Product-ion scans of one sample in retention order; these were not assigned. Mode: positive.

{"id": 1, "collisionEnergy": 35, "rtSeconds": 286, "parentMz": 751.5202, "mz_array": [86.0965, 245.1870, 449.4067, 584.0785, 632.1625, 644.5421, 662.2653, 733.5606, 744.2159, 751.5208], "intensity_array": [20, 18, 20, 19, 18, 19, 20, 19, 20, 1000]}

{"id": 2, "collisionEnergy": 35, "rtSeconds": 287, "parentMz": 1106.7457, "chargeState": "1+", "mz_array": [123.0812, 123.0866, 600.4721, 601.4765, 699.5401, 785.5919, 847.5955, 914.6786, 960.6823, 1063.7148], "intensity_array": [206, 262, 278, 428, 195, 279, 327, 325, 1000, 198]}

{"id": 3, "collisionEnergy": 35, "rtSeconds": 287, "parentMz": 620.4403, "mz_array": [89.0599, 133.0863, 165.0915, 227.2019, 233.1913, 277.2171, 334.2426, 602.4847, 603.4149, 620.4464], "intensity_array": [80, 80, 44, 38, 67, 50, 35, 87, 93, 1000]}

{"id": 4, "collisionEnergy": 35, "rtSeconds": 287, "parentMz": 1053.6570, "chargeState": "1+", "mz_array": [293.1460, 362.7860, 365.3118, 379.2511, 577.4658, 870.5262, 907.5982, 935.4142, 937.6073, 983.6046], "intensity_array": [401, 356, 452, 389, 390, 534, 1000, 546, 576, 451]}

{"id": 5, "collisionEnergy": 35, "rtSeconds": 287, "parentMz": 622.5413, "mz_array": [89.0597, 133.0862, 177.1123, 241.1726, 420.4557, 434.4758, 491.4061, 525.0497, 541.4621, 576.8927], "intensity_array": [1000, 908, 478, 375, 349, 551, 384, 432, 646, 331]}

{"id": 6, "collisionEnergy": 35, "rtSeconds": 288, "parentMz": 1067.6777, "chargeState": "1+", "mz_array": [352.1637, 573.4249, 660.4733, 674.4874, 777.5136, 821.5414, 874.6062, 920.6104, 1023.6503, 1067.6785], "intensity_array": [17, 18, 17, 37, 18, 48, 37, 95, 18, 1000]}

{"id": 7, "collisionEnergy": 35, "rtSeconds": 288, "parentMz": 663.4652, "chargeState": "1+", "mz_array": [243.2684, 327.0803, 383.1443, 421.1688, 439.2059, 487.1877, 495.2692, 551.3309, 607.3957, 663.4694], "intensity_array": [16, 34, 45, 16, 56, 16, 116, 58, 43, 1000]}

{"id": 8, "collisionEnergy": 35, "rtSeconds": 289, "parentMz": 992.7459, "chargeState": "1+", "mz_array": [137.1100, 146.0898, 147.1789, 181.0325, 312.0044, 404.3961, 448.1368, 488.3040, 561.8179, 871.1325], "intensity_array": [735, 744, 839, 721, 786, 905, 822, 1000, 896, 911]}

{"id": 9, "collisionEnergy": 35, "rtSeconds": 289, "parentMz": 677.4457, "mz_array": [164.1528, 169.1588, 172.9180, 615.0515, 677.4409], "intensity_array": [143, 121, 139, 137, 1000]}

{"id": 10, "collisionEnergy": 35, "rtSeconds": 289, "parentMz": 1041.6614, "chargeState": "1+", "mz_array": [634.4542, 648.4698, 694.4758, 745.3515, 749.5167, 781.5055, 795.5209, 848.5836, 894.5886, 1041.6550], "intensity_array": [19, 58, 18, 19, 30, 20, 38, 37, 116, 1000]}

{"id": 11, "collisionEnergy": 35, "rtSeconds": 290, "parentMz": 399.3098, "mz_array": [88.9673, 132.8754, 230.7954, 346.9984, 399.3096], "intensity_array": [31, 38, 35, 44, 1000]}

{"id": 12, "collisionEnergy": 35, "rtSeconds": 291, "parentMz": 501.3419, "mz_array": [100.9352, 102.0178, 102.8633, 163.1488, 374.0676, 458.1880, 461.0439, 501.3405], "intensity_array": [57, 62, 62, 67, 65, 65, 69, 1000]}

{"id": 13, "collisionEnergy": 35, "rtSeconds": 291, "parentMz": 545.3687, "mz_array": [93.0412, 141.8607, 148.9240, 167.9270, 313.6858, 524.4019, 545.3669], "intensity_array": [98, 101, 97, 107, 102, 118, 1000]}

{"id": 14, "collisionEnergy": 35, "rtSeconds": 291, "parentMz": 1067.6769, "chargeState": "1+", "mz_array": [120.0807, 318.1452, 564.2818, 582.2932, 604.2765, 674.4882, 821.5413, 874.6044, 920.6088, 1067.6781], "intensity_array": [65, 24, 58, 140, 25, 49, 52, 32, 107, 1000]}

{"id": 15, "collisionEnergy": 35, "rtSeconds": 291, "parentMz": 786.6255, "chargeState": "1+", "mz_array": [137.0600, 165.0912, 203.1075, 277.1801, 427.3600, 429.3743, 687.5387, 705.5474, 723.5618, 728.9161], "intensity_array": [120, 847, 79, 139, 71, 125, 74, 1000, 126, 63]}

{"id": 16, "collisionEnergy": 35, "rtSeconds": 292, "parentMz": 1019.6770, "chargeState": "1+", "mz_array": [120.0808, 318.1447, 365.0490, 435.1118, 511.3891, 552.6900, 564.2821, 578.2982, 582.2933, 596.3127], "intensity_array": [203, 287, 246, 249, 307, 271, 327, 291, 1000, 252]}

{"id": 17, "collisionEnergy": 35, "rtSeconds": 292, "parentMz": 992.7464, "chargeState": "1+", "mz_array": [217.8010, 248.8778, 285.7361, 359.6667, 373.8174, 395.8969, 493.9541, 611.3829, 716.0197, 981.9398], "intensity_array": [874, 845, 759, 912, 827, 921, 875, 874, 1000, 951]}

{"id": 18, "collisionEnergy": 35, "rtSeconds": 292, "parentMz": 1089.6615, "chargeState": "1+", "mz_array": [121.0716, 595.4093, 604.2795, 696.4730, 742.4799, 781.5291, 843.5245, 896.5886, 942.5942, 1089.6628], "intensity_array": [17, 21, 17, 44, 26, 16, 38, 22, 89, 1000]}

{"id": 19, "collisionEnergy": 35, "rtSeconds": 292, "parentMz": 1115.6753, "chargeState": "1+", "mz_array": [123.9624, 123.9674, 400.1639, 604.2736, 708.4705, 722.4897, 869.5401, 968.6101, 1071.6475, 1115.6774], "intensity_array": [27, 26, 20, 20, 23, 44, 34, 106, 21, 1000]}

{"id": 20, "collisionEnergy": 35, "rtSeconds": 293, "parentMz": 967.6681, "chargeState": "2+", "mz_array": [173.4570, 173.4666, 202.6272, 217.7036, 242.6717, 292.2642, 437.7679, 503.4843, 969.6679, 1250.5380], "intensity_array": [1000, 346, 101, 106, 106, 120, 109, 99, 774, 110]}

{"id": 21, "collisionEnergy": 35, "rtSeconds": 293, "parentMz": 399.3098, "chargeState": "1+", "mz_array": [71.0855, 97.0195, 129.0545, 165.1499, 175.0210, 287.8269, 296.2946, 399.3096], "intensity_array": [80, 57, 68, 54, 53, 55, 87, 1000]}

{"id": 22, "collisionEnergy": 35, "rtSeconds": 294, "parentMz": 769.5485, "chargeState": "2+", "mz_array": [133.0860, 173.4546, 173.4640, 177.1124, 199.1252, 221.1386, 341.3425, 385.3705, 769.5438, 1048.6498], "intensity_array": [1000, 267, 549, 609, 126, 271, 155, 183, 128, 119]}

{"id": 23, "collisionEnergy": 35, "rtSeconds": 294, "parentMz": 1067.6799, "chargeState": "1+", "mz_array": [120.0808, 207.1131, 318.1454, 389.2201, 417.2140, 546.2709, 564.2826, 582.2933, 674.4900, 1067.6768], "intensity_array": [358, 101, 99, 76, 102, 71, 272, 900, 84, 1000]}

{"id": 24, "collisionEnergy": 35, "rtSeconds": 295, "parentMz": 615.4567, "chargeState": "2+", "mz_array": [133.0861, 173.4544, 173.4635, 524.6454, 617.4116, 617.4678, 617.5968, 642.7832, 712.3822, 749.3763], "intensity_array": [135, 292, 1000, 109, 132, 201, 310, 118, 135, 109]}

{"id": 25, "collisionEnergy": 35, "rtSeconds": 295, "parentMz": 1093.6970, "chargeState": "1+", "mz_array": [120.0808, 207.1129, 318.1450, 389.2207, 417.2156, 564.2819, 582.2932, 596.3105, 773.3320, 1093.6833], "intensity_array": [463, 101, 101, 99, 154, 375, 1000, 178, 80, 192]}

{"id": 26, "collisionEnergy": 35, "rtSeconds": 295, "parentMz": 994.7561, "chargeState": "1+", "mz_array": [143.9537, 164.1307, 308.3651, 387.8029, 509.9783, 554.0879, 554.6111, 578.0294, 639.5024, 730.5261], "intensity_array": [714, 625, 610, 793, 743, 755, 693, 964, 1000, 883]}

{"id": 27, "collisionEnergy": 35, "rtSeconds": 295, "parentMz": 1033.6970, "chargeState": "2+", "mz_array": [173.4618, 207.1130, 318.1454, 403.2356, 413.2194, 431.2304, 447.2040, 550.3044, 578.2975, 596.3087], "intensity_array": [367, 65, 121, 102, 44, 85, 41, 52, 224, 1000]}

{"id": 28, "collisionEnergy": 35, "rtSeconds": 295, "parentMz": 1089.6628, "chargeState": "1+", "mz_array": [121.0763, 496.5840, 696.4754, 732.8274, 797.5103, 843.5278, 896.5877, 942.5932, 971.6609, 1089.6625], "intensity_array": [28, 25, 74, 26, 31, 66, 47, 139, 28, 1000]}

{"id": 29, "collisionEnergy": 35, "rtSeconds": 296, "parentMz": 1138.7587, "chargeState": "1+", "mz_array": [120.0808, 207.1133, 241.0286, 318.1467, 506.5417, 564.2831, 582.2939, 702.0354, 856.8077, 993.4543], "intensity_array": [292, 127, 165, 172, 142, 266, 1000, 134, 129, 135]}

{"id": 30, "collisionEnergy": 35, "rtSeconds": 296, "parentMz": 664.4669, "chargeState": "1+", "mz_array": [89.0597, 133.0860, 227.2006, 233.1904, 277.2160, 328.0808, 383.1398, 608.3989, 647.4376, 664.4695], "intensity_array": [251, 234, 131, 176, 238, 124, 116, 151, 187, 1000]}

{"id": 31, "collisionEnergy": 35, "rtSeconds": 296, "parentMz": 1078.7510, "mz_array": [120.0808, 207.1131, 318.1453, 336.1543, 550.3010, 568.3129, 578.2991, 596.3088, 772.5572, 1005.5477], "intensity_array": [118, 96, 101, 58, 90, 56, 215, 1000, 52, 72]}

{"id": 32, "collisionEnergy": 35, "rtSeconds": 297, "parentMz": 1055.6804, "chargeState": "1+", "mz_array": [499.2187, 618.2902, 648.4730, 749.5225, 795.5234, 862.6024, 908.6102, 1011.6651, 1037.6648, 1055.6772], "intensity_array": [21, 21, 42, 24, 41, 42, 86, 20, 23, 1000]}

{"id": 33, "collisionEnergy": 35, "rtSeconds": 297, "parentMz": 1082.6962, "mz_array": [119.0800, 152.1460, 217.9852, 377.2870, 440.2679, 477.3891, 707.9850, 850.4237, 1082.6964], "intensity_array": [30, 32, 43, 60, 48, 43, 59, 51, 1000]}

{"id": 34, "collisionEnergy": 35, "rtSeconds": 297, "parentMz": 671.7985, "mz_array": [89.0597, 97.1244, 101.0918, 131.8755, 133.0860, 136.1290, 173.8769, 241.2177, 400.9380], "intensity_array": [1000, 448, 488, 508, 552, 511, 464, 590, 462]}

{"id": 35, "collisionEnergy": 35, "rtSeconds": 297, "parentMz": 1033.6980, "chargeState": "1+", "mz_array": [120.0808, 148.8379, 163.8993, 213.9807, 318.1462, 579.3008, 580.3043, 596.3083, 597.3138, 598.3144], "intensity_array": [353, 136, 145, 153, 227, 432, 228, 462, 1000, 677]}

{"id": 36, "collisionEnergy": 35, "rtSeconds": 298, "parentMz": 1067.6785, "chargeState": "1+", "mz_array": [120.0808, 207.1129, 318.1450, 417.2152, 564.2807, 582.2934, 883.5323, 939.1904, 950.6161, 996.6129], "intensity_array": [394, 131, 203, 150, 362, 1000, 182, 104, 157, 258]}

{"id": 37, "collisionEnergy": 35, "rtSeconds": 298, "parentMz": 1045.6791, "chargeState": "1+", "mz_array": [159.0921, 406.2119, 488.4080, 524.4316, 533.4103, 582.2953, 583.2972, 596.3129, 697.4756, 1018.6849], "intensity_array": [1000, 526, 556, 540, 732, 739, 734, 641, 647, 873]}

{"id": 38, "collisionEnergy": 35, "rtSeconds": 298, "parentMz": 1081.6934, "mz_array": [294.9480, 311.8213, 467.7878, 573.4224, 674.4852, 762.9905, 775.5442, 821.5392, 934.6241, 1081.6929], "intensity_array": [35, 27, 27, 33, 71, 30, 35, 54, 100, 1000]}

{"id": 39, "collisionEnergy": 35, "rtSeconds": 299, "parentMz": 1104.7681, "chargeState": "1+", "mz_array": [120.0810, 207.1131, 300.1354, 318.1451, 336.1551, 403.2355, 532.2922, 578.2974, 596.3091, 747.3457], "intensity_array": [107, 87, 58, 105, 67, 67, 62, 213, 1000, 58]}

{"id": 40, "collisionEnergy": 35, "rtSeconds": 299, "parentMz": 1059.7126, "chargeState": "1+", "mz_array": [120.0808, 188.1435, 207.1131, 318.1457, 403.2360, 431.2314, 578.2990, 596.3092, 652.5060, 1059.7128], "intensity_array": [181, 61, 121, 144, 81, 87, 367, 1000, 55, 56]}

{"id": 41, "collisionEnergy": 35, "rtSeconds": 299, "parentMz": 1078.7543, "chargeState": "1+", "mz_array": [120.0808, 189.1025, 207.1131, 318.1455, 431.2297, 560.2906, 578.2977, 582.2939, 596.3090, 808.0241], "intensity_array": [176, 61, 122, 73, 77, 66, 188, 285, 1000, 57]}

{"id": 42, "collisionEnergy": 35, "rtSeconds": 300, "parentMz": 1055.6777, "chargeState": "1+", "mz_array": [227.9876, 352.1662, 471.2241, 648.4698, 795.5252, 818.5823, 862.6063, 908.6082, 1007.3487, 1055.6781], "intensity_array": [20, 17, 22, 41, 44, 19, 35, 129, 19, 1000]}

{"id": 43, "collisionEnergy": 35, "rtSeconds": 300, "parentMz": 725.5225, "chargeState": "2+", "mz_array": [133.0861, 134.0895, 173.4562, 173.4657, 177.1123, 199.1267, 430.3315, 718.0119, 1006.6285, 1103.4364], "intensity_array": [1000, 195, 765, 457, 483, 171, 174, 241, 214, 180]}

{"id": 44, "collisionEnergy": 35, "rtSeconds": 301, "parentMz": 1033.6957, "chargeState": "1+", "mz_array": [120.0808, 207.1133, 318.1459, 389.2205, 403.2355, 431.2298, 564.2830, 578.2988, 582.2934, 596.3091], "intensity_array": [241, 197, 209, 100, 126, 134, 255, 378, 607, 1000]}

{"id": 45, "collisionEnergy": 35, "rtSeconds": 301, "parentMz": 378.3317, "mz_array": [71.0856, 73.0285, 85.1013, 89.0599, 90.0631, 100.8943, 103.0392, 133.0862, 151.0967, 295.2788], "intensity_array": [573, 540, 439, 1000, 328, 301, 315, 478, 1000, 344]}

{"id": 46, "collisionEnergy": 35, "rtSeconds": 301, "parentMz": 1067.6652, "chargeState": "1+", "mz_array": [120.0807, 270.1596, 494.1493, 582.2915, 736.4698, 837.5303, 883.5347, 950.6193, 996.6181, 1067.6589], "intensity_array": [34, 33, 36, 74, 54, 69, 106, 84, 101, 1000]}

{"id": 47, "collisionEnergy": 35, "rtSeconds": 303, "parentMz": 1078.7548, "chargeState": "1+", "mz_array": [120.0808, 207.1132, 300.1357, 318.1455, 389.2209, 564.2815, 578.2997, 582.2937, 596.3088, 950.7368], "intensity_array": [187, 146, 108, 247, 127, 177, 166, 1000, 448, 102]}

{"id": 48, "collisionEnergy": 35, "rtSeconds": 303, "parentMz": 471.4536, "mz_array": [89.0597, 108.9056, 133.0865, 143.1632, 157.1393, 209.1905, 226.2170, 361.2914, 396.3461, 453.3934], "intensity_array": [880, 430, 409, 405, 403, 882, 945, 494, 737, 1000]}

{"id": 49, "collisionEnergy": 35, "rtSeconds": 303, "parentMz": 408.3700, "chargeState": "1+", "mz_array": [80.9480, 89.0597, 114.0179, 133.0859, 182.9021, 195.1229, 196.1258, 210.8255, 339.2982, 360.6853], "intensity_array": [1000, 630, 620, 878, 629, 822, 632, 626, 625, 720]}

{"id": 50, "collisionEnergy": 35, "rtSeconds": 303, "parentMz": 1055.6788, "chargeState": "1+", "mz_array": [576.2169, 650.9757, 662.4863, 712.6168, 739.3167, 747.5434, 809.5377, 862.6042, 908.6077, 1055.6783], "intensity_array": [25, 25, 51, 22, 24, 29, 39, 44, 141, 1000]}

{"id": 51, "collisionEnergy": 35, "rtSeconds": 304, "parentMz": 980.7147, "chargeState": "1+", "mz_array": [187.1441, 255.1091, 435.8911, 460.4859, 524.2849, 542.2933, 559.3206, 937.6989, 963.6895, 980.7137], "intensity_array": [447, 366, 395, 426, 410, 1000, 673, 446, 735, 479]}

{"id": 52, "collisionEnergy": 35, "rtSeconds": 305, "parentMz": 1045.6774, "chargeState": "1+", "mz_array": [114.1446, 119.0567, 159.0919, 229.7493, 233.8769, 311.9684, 492.9729, 505.4170, 651.2919, 714.3112], "intensity_array": [451, 481, 583, 717, 587, 696, 637, 1000, 708, 878]}

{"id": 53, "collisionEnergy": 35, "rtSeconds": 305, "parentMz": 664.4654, "mz_array": [89.0598, 133.0861, 233.1902, 277.2161, 490.0312, 496.2709, 552.3369, 608.3958, 647.4346, 664.4691], "intensity_array": [433, 420, 195, 207, 157, 242, 226, 326, 292, 1000]}

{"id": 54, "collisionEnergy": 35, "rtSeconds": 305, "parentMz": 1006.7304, "mz_array": [304.9240, 402.0196, 430.0403, 455.3306, 503.9724, 520.2694, 542.2950, 559.3231, 954.5471, 1006.7285], "intensity_array": [181, 191, 170, 197, 213, 204, 1000, 257, 198, 430]}

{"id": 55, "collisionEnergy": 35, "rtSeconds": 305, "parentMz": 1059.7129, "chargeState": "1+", "mz_array": [120.0810, 207.1134, 318.1457, 342.7845, 578.2991, 582.2924, 596.3099, 626.8195, 1050.1329, 1059.7251], "intensity_array": [245, 146, 168, 135, 354, 364, 1000, 134, 153, 198]}

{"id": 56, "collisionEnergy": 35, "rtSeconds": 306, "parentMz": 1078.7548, "mz_array": [120.0810, 318.1430, 364.1662, 375.3799, 447.2072, 531.8377, 545.7080, 564.2835, 582.2928, 596.3065], "intensity_array": [166, 126, 154, 133, 138, 139, 128, 299, 1000, 260]}

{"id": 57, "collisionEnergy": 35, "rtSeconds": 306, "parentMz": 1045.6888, "mz_array": [153.1759, 154.9632, 214.8535, 247.9769, 306.2511, 326.2423, 363.3503, 578.2990, 596.3079, 991.0113], "intensity_array": [567, 515, 587, 622, 562, 623, 602, 1000, 929, 820]}

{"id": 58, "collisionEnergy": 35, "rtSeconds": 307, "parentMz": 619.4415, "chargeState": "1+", "mz_array": [89.0599, 133.0860, 165.0914, 227.2010, 233.1904, 277.2170, 490.9925, 491.2841, 586.9352, 603.4124], "intensity_array": [790, 1000, 564, 484, 552, 715, 344, 467, 365, 893]}

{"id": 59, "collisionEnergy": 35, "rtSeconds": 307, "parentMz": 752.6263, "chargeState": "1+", "mz_array": [86.0964, 231.1709, 344.2559, 364.3226, 449.4124, 477.4073, 594.4863, 608.5021, 679.5754, 707.5712], "intensity_array": [833, 1000, 178, 116, 500, 485, 131, 314, 202, 368]}

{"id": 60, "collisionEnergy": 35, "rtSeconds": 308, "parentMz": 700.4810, "mz_array": [89.0603, 133.0871, 177.1135, 188.9497, 276.2709, 502.4664, 506.1390, 520.4764, 535.5573, 683.5364], "intensity_array": [682, 546, 291, 177, 1000, 407, 188, 219, 177, 184]}

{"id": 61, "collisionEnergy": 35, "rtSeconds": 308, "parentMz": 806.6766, "mz_array": [89.0597, 133.0859, 159.8316, 176.9143, 295.6997, 311.0154, 349.7562, 531.5650, 581.4866, 610.1970], "intensity_array": [840, 694, 723, 665, 674, 754, 752, 817, 809, 1000]}

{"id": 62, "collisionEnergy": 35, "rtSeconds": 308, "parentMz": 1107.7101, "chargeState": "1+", "mz_array": [120.0808, 207.1136, 309.0102, 318.1450, 403.2345, 431.2294, 465.2164, 550.3065, 578.2981, 596.3090], "intensity_array": [523, 153, 87, 153, 148, 155, 98, 108, 288, 1000]}

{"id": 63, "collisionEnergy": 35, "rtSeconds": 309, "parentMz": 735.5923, "mz_array": [86.0965, 89.0598, 268.1797, 310.1552, 331.0408, 380.8282, 505.4306, 566.8702, 589.9250, 724.6126], "intensity_array": [821, 705, 568, 588, 614, 628, 1000, 620, 569, 580]}

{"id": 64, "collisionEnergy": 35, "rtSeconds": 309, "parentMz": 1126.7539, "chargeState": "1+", "mz_array": [120.0808, 207.1131, 318.1451, 403.2343, 431.2314, 550.3009, 560.2884, 578.2988, 596.3087, 597.3108], "intensity_array": [381, 100, 75, 87, 76, 62, 74, 285, 1000, 68]}

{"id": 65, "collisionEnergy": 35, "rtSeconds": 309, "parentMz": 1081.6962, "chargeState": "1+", "mz_array": [120.0807, 187.1444, 207.1130, 318.1456, 403.2348, 431.2292, 578.2984, 596.3088, 674.4908, 1081.6935], "intensity_array": [459, 75, 140, 89, 122, 108, 336, 1000, 103, 845]}

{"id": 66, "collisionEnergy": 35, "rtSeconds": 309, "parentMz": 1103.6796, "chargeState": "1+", "mz_array": [618.2922, 696.4714, 742.4757, 781.5237, 797.5189, 843.5250, 910.6030, 956.6075, 1085.6692, 1103.6783], "intensity_array": [34, 56, 31, 42, 32, 53, 41, 100, 37, 1000]}

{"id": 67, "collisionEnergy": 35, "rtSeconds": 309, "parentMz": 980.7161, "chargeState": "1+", "mz_array": [116.1256, 131.1154, 160.8766, 263.9024, 278.8046, 386.6858, 448.3546, 496.4819, 798.6303], "intensity_array": [364, 471, 503, 658, 640, 764, 661, 644, 1000]}

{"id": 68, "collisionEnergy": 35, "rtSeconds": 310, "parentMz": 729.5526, "mz_array": [89.0603, 90.0792, 187.8348, 259.8831, 428.1648, 437.2417, 517.4029, 564.0409, 687.1956, 729.5574], "intensity_array": [204, 55, 65, 53, 55, 53, 92, 60, 60, 1000]}

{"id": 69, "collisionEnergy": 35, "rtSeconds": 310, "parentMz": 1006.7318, "mz_array": [112.0757, 134.9534, 168.1994, 414.9746, 528.3644, 542.2950, 558.3247, 559.3254, 988.7161, 1006.7342], "intensity_array": [198, 259, 279, 323, 376, 467, 1000, 617, 441, 862]}

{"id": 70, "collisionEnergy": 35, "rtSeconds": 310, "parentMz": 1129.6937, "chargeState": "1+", "mz_array": [204.0385, 247.0248, 291.7141, 308.1233, 354.8330, 366.4250, 421.9489, 875.7663, 983.6369, 1037.3781], "intensity_array": [864, 744, 733, 746, 751, 882, 831, 1000, 872, 929]}

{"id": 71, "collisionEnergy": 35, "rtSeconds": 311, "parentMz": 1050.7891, "mz_array": [112.0759, 258.1456, 318.2514, 353.2198, 420.4220, 522.3018, 540.3158, 558.3260, 987.7228, 1005.7339], "intensity_array": [96, 56, 44, 94, 61, 60, 261, 1000, 265, 712]}

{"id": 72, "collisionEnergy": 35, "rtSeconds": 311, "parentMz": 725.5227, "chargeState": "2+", "mz_array": [133.0860, 134.0894, 173.4625, 177.1124, 178.1167, 221.1387, 244.5584, 359.3713, 410.9867, 1310.1726], "intensity_array": [567, 96, 1000, 175, 99, 152, 112, 89, 91, 105]}

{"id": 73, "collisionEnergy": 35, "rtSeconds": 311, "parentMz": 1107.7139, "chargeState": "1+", "mz_array": [120.0808, 188.1433, 207.1127, 318.1456, 335.9713, 482.4922, 538.5319, 578.2988, 596.3087, 755.0133], "intensity_array": [482, 141, 155, 194, 103, 118, 113, 469, 1000, 111]}

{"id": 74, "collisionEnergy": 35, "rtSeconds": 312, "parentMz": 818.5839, "mz_array": [89.0597, 133.0860, 149.9130, 186.0205, 191.8191, 231.7892, 257.1462, 265.0325, 622.6354, 732.9362], "intensity_array": [929, 1000, 564, 547, 631, 900, 725, 686, 778, 689]}

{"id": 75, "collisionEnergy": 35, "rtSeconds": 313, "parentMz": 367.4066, "mz_array": [75.1106, 102.0937, 119.8555, 121.9918, 363.0197, 367.4062], "intensity_array": [9, 11, 11, 11, 11, 1000]}

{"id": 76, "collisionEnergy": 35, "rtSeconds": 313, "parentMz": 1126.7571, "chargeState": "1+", "mz_array": [120.0808, 207.1130, 318.1454, 366.3732, 481.9755, 564.2808, 578.2986, 582.2938, 596.3085, 991.6735], "intensity_array": [538, 190, 272, 141, 178, 223, 279, 801, 1000, 145]}

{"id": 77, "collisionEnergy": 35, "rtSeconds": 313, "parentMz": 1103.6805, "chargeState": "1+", "mz_array": [360.6920, 469.8001, 582.2952, 594.4735, 596.3104, 632.8207, 703.1756, 735.3033, 911.5954, 957.6098], "intensity_array": [490, 454, 502, 476, 667, 466, 477, 536, 597, 1000]}

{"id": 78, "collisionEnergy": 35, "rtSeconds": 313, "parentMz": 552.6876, "mz_array": [89.0599, 133.0863, 191.0836, 231.2180, 448.5134], "intensity_array": [1000, 513, 503, 432, 435]}

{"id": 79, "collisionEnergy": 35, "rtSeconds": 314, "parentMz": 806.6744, "mz_array": [89.0598, 124.1022, 133.0860, 150.1470, 153.8458, 194.1591, 199.9177, 223.1431, 270.0426, 441.6954], "intensity_array": [776, 683, 724, 689, 779, 827, 941, 1000, 878, 956]}

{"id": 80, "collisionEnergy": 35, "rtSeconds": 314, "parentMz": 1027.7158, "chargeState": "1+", "mz_array": [352.1715, 533.0881, 781.3319, 787.3298, 793.3269, 912.6710, 956.6978, 984.6912, 1000.7231, 1010.7072], "intensity_array": [151, 155, 208, 170, 161, 190, 265, 1000, 275, 465]}

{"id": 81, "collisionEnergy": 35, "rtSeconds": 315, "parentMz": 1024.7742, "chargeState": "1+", "mz_array": [112.0758, 240.1351, 258.1453, 341.1823, 540.3152, 558.3259, 559.3284, 961.7086, 979.7188, 1007.7421], "intensity_array": [124, 141, 70, 98, 303, 1000, 136, 245, 724, 176]}

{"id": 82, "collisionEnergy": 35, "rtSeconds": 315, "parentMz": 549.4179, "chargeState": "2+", "mz_array": [132.0445, 147.3594, 173.4628, 369.3533, 385.3478, 488.3907, 498.3747, 516.3844, 534.3949, 551.5266], "intensity_array": [360, 430, 726, 409, 305, 735, 341, 1000, 290, 990]}

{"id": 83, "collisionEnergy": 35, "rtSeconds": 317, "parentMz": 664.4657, "mz_array": [89.0598, 133.0862, 177.1125, 227.2008, 233.1903, 277.2169, 496.2719, 566.5533, 647.4382, 664.4686], "intensity_array": [474, 266, 208, 227, 202, 424, 403, 394, 258, 1000]}

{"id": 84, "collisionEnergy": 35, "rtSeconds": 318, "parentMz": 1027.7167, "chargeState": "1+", "mz_array": [180.0491, 224.9045, 342.7907, 444.3717, 462.2423, 822.7424, 983.6892, 999.7240, 1009.7018, 1027.7161], "intensity_array": [13, 14, 17, 14, 15, 15, 66, 18, 41, 1000]}

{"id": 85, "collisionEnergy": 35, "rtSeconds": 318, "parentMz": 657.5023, "mz_array": [89.0597, 105.0690, 107.0197, 133.0861, 190.8793, 192.0086, 248.2281, 361.6982, 627.9260, 644.3143], "intensity_array": [490, 405, 340, 1000, 332, 339, 340, 351, 372, 393]}

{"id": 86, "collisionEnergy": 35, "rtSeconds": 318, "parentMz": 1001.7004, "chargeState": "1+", "mz_array": [314.1247, 415.2098, 512.8960, 640.3746, 856.6365, 913.6459, 957.6730, 973.6990, 983.6937, 1001.7001], "intensity_array": [13, 13, 15, 12, 13, 18, 74, 23, 30, 1000]}

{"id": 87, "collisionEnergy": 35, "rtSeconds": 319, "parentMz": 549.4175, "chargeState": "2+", "mz_array": [132.0445, 147.3591, 150.0550, 173.4599, 367.3373, 488.3907, 498.3749, 516.3848, 551.4634, 551.5248], "intensity_array": [187, 254, 183, 515, 311, 578, 318, 1000, 198, 627]}

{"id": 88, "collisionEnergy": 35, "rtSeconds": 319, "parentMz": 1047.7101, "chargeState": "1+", "mz_array": [120.0807, 207.1132, 300.1342, 318.1451, 403.2350, 431.2301, 564.2840, 578.2988, 582.2927, 596.3084], "intensity_array": [177, 101, 60, 149, 93, 147, 93, 287, 161, 1000]}

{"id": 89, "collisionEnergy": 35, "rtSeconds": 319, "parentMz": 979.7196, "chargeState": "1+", "mz_array": [112.0758, 240.1350, 258.1443, 279.1463, 341.1825, 494.3361, 540.3157, 558.3255, 961.7048, 979.7174], "intensity_array": [105, 84, 75, 63, 60, 59, 370, 1000, 199, 321]}

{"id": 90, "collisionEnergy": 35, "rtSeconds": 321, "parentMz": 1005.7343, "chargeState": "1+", "mz_array": [109.0010, 145.1037, 242.9515, 540.3156, 558.3264, 677.8500, 875.5820, 951.8862, 1005.7341], "intensity_array": [71, 109, 122, 173, 1000, 156, 140, 156, 171]}

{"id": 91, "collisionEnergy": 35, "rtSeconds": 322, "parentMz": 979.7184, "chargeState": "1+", "mz_array": [157.8194, 216.1580, 256.9427, 267.8075, 356.1064, 537.2827, 540.3156, 558.3253, 961.7178, 979.7176], "intensity_array": [130, 146, 152, 119, 136, 164, 417, 1000, 176, 467]}

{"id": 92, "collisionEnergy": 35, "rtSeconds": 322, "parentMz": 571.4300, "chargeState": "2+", "mz_array": [133.0861, 147.3583, 147.3671, 147.3771, 173.4603, 177.1121, 354.4262, 372.2333, 373.2363, 555.4386], "intensity_array": [907, 429, 184, 182, 1000, 344, 159, 187, 181, 558]}

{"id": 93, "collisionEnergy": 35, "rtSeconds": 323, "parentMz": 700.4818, "mz_array": [89.0573, 89.0604, 133.0871, 177.1135, 241.2177, 319.8634, 347.8477, 366.2188, 461.4903, 653.0865], "intensity_array": [361, 1000, 447, 395, 227, 219, 212, 212, 244, 242]}

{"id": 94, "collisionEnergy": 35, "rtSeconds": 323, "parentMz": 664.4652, "mz_array": [89.0598, 133.0862, 227.2005, 233.1908, 277.2167, 440.2072, 602.5643, 608.3989, 647.4384, 664.4702], "intensity_array": [341, 284, 193, 167, 278, 179, 140, 193, 238, 1000]}

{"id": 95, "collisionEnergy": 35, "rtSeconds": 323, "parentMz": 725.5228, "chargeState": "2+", "mz_array": [133.0860, 134.0897, 173.4586, 177.1124, 199.1254, 221.1388, 341.3429, 461.0281, 537.4894, 1169.8566], "intensity_array": [702, 99, 1000, 409, 120, 139, 112, 97, 266, 103]}

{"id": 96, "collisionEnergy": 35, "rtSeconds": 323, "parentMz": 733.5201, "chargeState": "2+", "mz_array": [133.0861, 173.4561, 173.4656, 248.3356, 306.6159, 456.1935, 549.3396, 554.2538, 1147.1676, 1443.9280], "intensity_array": [472, 1000, 731, 117, 123, 120, 157, 141, 131, 137]}

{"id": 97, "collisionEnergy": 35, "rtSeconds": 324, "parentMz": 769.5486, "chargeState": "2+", "mz_array": [133.0860, 173.4557, 173.4655, 177.1125, 498.4119, 544.4185, 657.5020, 740.5745, 771.0508, 771.5913], "intensity_array": [466, 572, 471, 277, 208, 518, 1000, 230, 207, 796]}

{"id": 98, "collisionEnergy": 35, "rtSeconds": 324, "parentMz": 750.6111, "mz_array": [86.0965, 181.1988, 231.1713, 276.2326, 296.8611, 409.4711, 414.4659, 475.4257, 503.4228, 620.4985], "intensity_array": [875, 364, 1000, 423, 405, 354, 407, 530, 820, 484]}

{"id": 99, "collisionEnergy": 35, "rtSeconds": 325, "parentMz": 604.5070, "mz_array": [82.1060, 177.1278, 263.1641, 342.9884, 347.4018, 349.7275, 586.4944, 604.5061], "intensity_array": [14, 29, 16, 15, 15, 15, 23, 1000]}

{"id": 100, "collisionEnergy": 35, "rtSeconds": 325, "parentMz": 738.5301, "mz_array": [86.0965, 199.1811, 245.1867, 449.4120, 477.4070, 495.4175, 549.4893, 608.5013, 693.5909, 721.5864], "intensity_array": [822, 187, 1000, 529, 552, 213, 943, 500, 162, 247]}

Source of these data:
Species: Homo sapiens
Acquired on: Obitrap ID-X Tribrid
Study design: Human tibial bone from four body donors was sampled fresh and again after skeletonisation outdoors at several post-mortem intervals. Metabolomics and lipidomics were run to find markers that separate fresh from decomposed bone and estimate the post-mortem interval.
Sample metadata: time: 219 days post-mortem; decomposition stage: Skeletonised; method: reversed-phase C18, positive ESI, lipidomics; clinical group: deceased body donor; material: tibial bone
Project: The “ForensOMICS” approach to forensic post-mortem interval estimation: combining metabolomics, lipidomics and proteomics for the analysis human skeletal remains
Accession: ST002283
